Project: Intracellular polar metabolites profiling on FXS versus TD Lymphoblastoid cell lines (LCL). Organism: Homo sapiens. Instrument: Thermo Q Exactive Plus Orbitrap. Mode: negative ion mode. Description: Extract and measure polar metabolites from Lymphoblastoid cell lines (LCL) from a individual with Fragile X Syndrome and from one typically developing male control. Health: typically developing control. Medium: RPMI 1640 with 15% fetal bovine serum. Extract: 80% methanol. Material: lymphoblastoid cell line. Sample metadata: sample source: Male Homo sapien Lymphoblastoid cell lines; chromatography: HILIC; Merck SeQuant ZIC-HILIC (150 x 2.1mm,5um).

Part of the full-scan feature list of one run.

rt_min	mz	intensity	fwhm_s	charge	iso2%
12.37	93.008	2.2e5	20	-	-
12.37	187.062	1.9e5	12	-	-
12.37	144.056	1.5e5	22	-	-
12.37	138.066	1.3e5	23	-	-
12.37	201.078	1.2e5	20	-	-
12.37	134.071	1.2e5	12	-	-
12.37	184.062	1.0e5	22	-	-
12.37	200.094	9.4e4	28	-	-
12.37	160.062	8.8e4	22	-	-
12.37	117.020	8.8e4	10	-	-
12.37	135.030	8.8e4	22	-	-
12.37	174.067	7.8e4	18	-	-
12.37	196.062	7.2e4	28	-	-
12.37	193.072	7.1e4	20	-	-
12.37	98.035	6.7e4	10	-	-
12.37	84.019	6.7e4	10	-	-
12.37	174.078	6.7e4	12	-	-
12.37	119.060	6.5e4	13	-	-
12.37	199.062	6.4e4	22	-	-
12.37	137.046	6.2e4	19	-	-
12.37	165.077	6.1e4	12	-	-
12.37	199.073	6.0e4	16	-	-
12.37	156.056	5.9e4	18	-	-
12.37	142.040	5.7e4	12	-	-
12.37	135.067	5.7e4	12	-	-
12.37	226.073	5.7e4	12	-	-
12.37	191.093	5.6e4	22	-	-
12.37	165.041	5.6e4	13	-	-
12.37	211.073	5.5e4	22	-	-
12.37	169.051	5.3e4	16	-	-
12.37	94.040	5.1e4	9	-	-
12.37	172.051	5.0e4	20	-	-
12.37	219.088	4.9e4	10	-	-
12.37	176.057	4.9e4	22	-	-
12.37	115.014	4.9e4	9	-	-
12.37	162.030	4.7e4	26	-	-
12.37	213.078	4.7e4	18	-	-
12.37	104.024	4.6e4	9	-	-
12.37	123.030	4.5e4	16	-	-
12.37	218.068	4.5e4	22	-	-
